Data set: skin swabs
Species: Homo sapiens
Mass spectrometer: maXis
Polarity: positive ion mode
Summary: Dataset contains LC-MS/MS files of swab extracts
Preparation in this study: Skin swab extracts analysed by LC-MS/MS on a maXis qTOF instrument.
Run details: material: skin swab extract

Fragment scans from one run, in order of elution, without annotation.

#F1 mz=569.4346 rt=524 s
m/z 173.154   100% / 115.112   72% / 569.442   53% / 117.092   40% / 231.194   32% / 214.156   28% / 243.177   25% / 233.174   25% / 174.158   19% / 81.030   17% / 347.279   17% / 175.133   16% / 429.287   15% / 101.095   13% / 387.268   13% / 301.221   12% / 185.134   12% / 289.241   11%

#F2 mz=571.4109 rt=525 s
m/z 173.155   100% / 115.113   88% / 569.436   54% / 185.133   40% / 231.193   35% / 81.031   30% / 233.178   24% / 214.156   24% / 101.097   24% / 243.179   23% / 487.320   21% / 117.092   21% / 175.132   20% / 369.255   16% / 347.273   15% / 371.237   15% / 429.276   15% / 272.198   15%

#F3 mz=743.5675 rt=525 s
m/z 261.222   100% / 319.261   45% / 320.268   24% / 551.429   16% / 743.563   15% / 350.242   14% / 303.272   13% / 177.125   12% / 407.305   12% / 740.517   12% / 493.376   11% / 349.243   11% / 519.328   11% / 159.144   11% / 233.168   11% / 163.110   10% / 600.571   10% / 133.063   9%

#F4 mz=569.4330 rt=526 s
m/z 115.111   100% / 173.152   93% / 569.435   90% / 485.340   44% / 347.280   43% / 231.198   42% / 566.652   39% / 117.090   38% / 233.173   33% / 289.235   26% / 311.311   26% / 567.384   26% / 175.138   24% / 214.155   24% / 566.576   22% / 185.136   21% / 562.411   20% / 567.648   20%

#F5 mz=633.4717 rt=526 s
m/z 633.469   100% / 228.119   4% / 177.107   3% / 90.986   2% / 618.228   2% / 155.068   2% / 255.160   2% / 380.229   2% / 200.094   2% / 275.180   2% / 190.120   2% / 529.988   2% / 243.124   2% / 499.361   2% / 316.288   2% / 419.254   2% / 488.330   2% / 463.861   1%

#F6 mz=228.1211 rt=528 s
m/z 228.120   100% / 182.963   14% / 151.114   11% / 164.972   8% / 200.970   5%

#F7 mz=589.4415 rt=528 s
m/z 589.438   100% / 587.542   24% / 228.120   16% / 206.139   15% / 233.176   12% / 117.090   12% / 191.129   10% / 173.152   9% / 133.084   8% / 272.246   7% / 175.142   7% / 381.040   7% / 291.219   7% / 115.111   6% / 465.323   6% / 235.131   6% / 369.263   6% / 544.846   6%

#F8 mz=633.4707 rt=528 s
m/z 633.467   100% / 228.119   14% / 115.079   12% / 298.270   8% / 215.125   7% / 259.114   7% / 177.119   7% / 423.326   6% / 206.143   6% / 283.058   6% / 435.275   6% / 255.239   5% / 465.347   5% / 340.775   5% / 574.416   5% / 222.094   5% / 256.993   4% / 317.202   4%

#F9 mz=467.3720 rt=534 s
m/z 467.372   100% / 309.208   15% / 465.549   15% / 133.971   13% / 264.055   13% / 178.055   11% / 427.003   11% / 309.245   11% / 425.004   10% / 339.811   10% / 382.192   10% / 280.067   10% / 298.351   8% / 435.430   8% / 327.121   3%

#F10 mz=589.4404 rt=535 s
m/z 117.091   100% / 173.154   83% / 175.133   77% / 115.112   71% / 233.174   59% / 291.217   21% / 349.259   14% / 101.095   14% / 115.076   12% / 407.302   11% / 176.136   9% / 99.083   8% / 174.159   8% / 231.199   7% / 173.114   7% / 293.217   7% / 465.349   7% / 118.092   7%

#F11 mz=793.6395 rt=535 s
m/z 145.119   100% / 117.090   62% / 115.113   25% / 173.156   24% / 291.219   21% / 99.079   18% / 115.075   14% / 462.151   14% / 611.430   14% / 218.184   14% / 233.174   13% / 214.153   13% / 345.740   12% / 357.186   12% / 441.206   12% / 739.494   12% / 362.010   11% / 523.391   11%

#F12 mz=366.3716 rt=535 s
m/z 366.368   100% / 114.094   29% / 128.108   28% / 122.101   27% / 97.068   26% / 259.163   24% / 286.288   20% / 307.141   18% / 208.012   14% / 359.051   14% / 199.144   13% / 298.298   11% / 331.333   10%

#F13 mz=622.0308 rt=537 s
m/z 622.031   100% / 619.433   33% / 233.177   16% / 231.198   14% / 147.102   12% / 178.058   10% / 385.978   9% / 393.962   8% / 540.003   8% / 173.152   8% / 380.130   8% / 283.267   8% / 559.506   8% / 515.324   7% / 269.940   7% / 349.245   7% / 418.968   7% / 331.241   7%

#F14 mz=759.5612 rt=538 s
m/z 759.558   100% / 757.519   13% / 228.121   13% / 758.038   7% / 392.816   7% / 115.073   6% / 148.994   6% / 387.248   6% / 756.603   6% / 284.698   5% / 131.085   5% / 334.276   5% / 101.055   5% / 275.247   5% / 558.341   5% / 131.108   5% / 756.629   5% / 744.657   4%

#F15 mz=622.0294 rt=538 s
m/z 622.028   100% / 228.123   19% / 174.162   12% / 199.131   11% / 87.041   11% / 540.006   10% / 107.019   10% / 619.442   10% / 259.888   10% / 618.499   9% / 374.021   9% / 319.250   9% / 619.494   8% / 204.109   8% / 228.917   8% / 350.317   8% / 563.513   8% / 496.014   7%

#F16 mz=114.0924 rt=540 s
m/z 114.091   100% / 93.504   12%

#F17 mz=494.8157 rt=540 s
m/z 318.805   100% / 489.809   81% / 228.121   56% / 379.806   53% / 274.806   52% / 349.295   49% / 471.796   47% / 492.390   47% / 285.102   44% / 476.407   44% / 312.121   43% / 424.130   43% / 163.174   42% / 140.065   42% / 109.101   38% / 317.903   37% / 355.880   37% / 437.242   35%

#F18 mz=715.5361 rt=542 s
m/z 715.531   100% / 640.956   7% / 713.986   5% / 713.583   5% / 713.489   5% / 166.052   4% / 568.842   4% / 713.446   3% / 627.981   3% / 640.433   3% / 133.084   3% / 300.112   3% / 380.746   3% / 489.817   3% / 343.221   3% / 286.006   3% / 311.315   3% / 425.309   3%

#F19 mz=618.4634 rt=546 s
m/z 117.091   100% / 173.153   96% / 175.133   74% / 115.112   64% / 233.175   39% / 291.214   20% / 349.257   15% / 101.098   14% / 115.078   13% / 159.138   12% / 116.115   11% / 231.196   10% / 176.136   8% / 407.303   7% / 232.200   7% / 157.118   7% / 234.179   6% / 174.155   6%

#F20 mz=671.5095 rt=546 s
m/z 671.508   100% / 640.451   69% / 641.458   27% / 175.132   25% / 505.386   24% / 641.943   22% / 85.103   21% / 669.427   20% / 669.532   18% / 669.940   16% / 668.565   16% / 666.465   15% / 217.157   15% / 299.078   13% / 153.102   13% / 355.069   12% / 383.209   12% / 367.186   12%

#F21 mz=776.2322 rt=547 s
m/z 371.103   100% / 355.069   87% / 445.123   79% / 372.101   49% / 223.064   46% / 281.052   43% / 356.076   42% / 776.231   38% / 693.987   37% / 429.088   33% / 267.005   28% / 285.008   26% / 431.089   25% / 373.096   23% / 447.118   23% / 299.069   22% / 297.081   21% / 267.996   20%

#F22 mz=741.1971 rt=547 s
m/z 299.059   100% / 503.107   85% / 281.049   71% / 355.066   71% / 505.105   63% / 504.103   54% / 429.086   51% / 415.036   42% / 147.068   37% / 430.092   29% / 225.043   29% / 359.047   29% / 149.044   24% / 738.000   23% / 300.076   22% / 326.963   21% / 356.073   20% / 164.990   19%

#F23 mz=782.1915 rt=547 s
m/z 782.188   100% / 373.103   21% / 447.113   13% / 779.540   12% / 780.601   11% / 179.035   11% / 270.211   10% / 780.232   10% / 737.198   10% / 357.026   9% / 299.063   9% / 341.961   9% / 694.003   9% / 481.069   9% / 641.454   9% / 301.091   9% / 337.103   9% / 372.119   9%

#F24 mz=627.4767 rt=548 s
m/z 627.479   100% / 173.153   63% / 214.154   35% / 115.112   24% / 231.196   18% / 117.091   16% / 233.174   15% / 625.414   12% / 175.133   11% / 289.245   9% / 81.031   9% / 487.321   9% / 243.175   9% / 347.269   9% / 429.282   7% / 485.345   7% / 330.237   7% / 272.204   7%

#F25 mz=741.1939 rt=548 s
m/z 503.107   100% / 299.062   77% / 118.085   54% / 504.096   54% / 344.967   53% / 227.204   46% / 398.842   44% / 612.384   43% / 281.052   39% / 504.129   39% / 739.547   39% / 559.497   38% / 221.079   35% / 473.292   35% / 176.116   34% / 313.120   34% / 328.961   34% / 297.091   32%

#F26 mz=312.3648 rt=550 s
m/z 312.362   100% / 161.088   11% / 310.102   7% / 283.178   6% / 296.326   5% / 268.138   5% / 202.036   5% / 282.275   4% / 212.237   4% / 255.161   3% / 224.202   3% / 256.153   3% / 268.096   3% / 229.012   3%

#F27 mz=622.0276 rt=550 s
m/z 622.030   100% / 175.134   30% / 117.091   29% / 173.153   15% / 233.177   14% / 619.431   13% / 171.161   10% / 291.216   9% / 455.308   9% / 620.439   8% / 541.284   8% / 352.947   8% / 171.145   8% / 232.923   8% / 350.262   8% / 561.495   7% / 234.176   7% / 399.998   7%

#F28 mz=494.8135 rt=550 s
m/z 489.803   100% / 318.796   71% / 228.118   59% / 363.787   46% / 471.790   44% / 144.079   42% / 424.070   40% / 319.795   38% / 274.795   35% / 184.884   34% / 291.076   33% / 487.815   31% / 469.797   30% / 379.778   29% / 317.804   28% / 131.070   28% / 229.128   27% / 453.803   23%

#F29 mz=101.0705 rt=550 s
m/z 101.071   100% / 100.071   19%

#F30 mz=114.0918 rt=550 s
m/z 114.093   100% / 114.018   17% / 114.223   2%
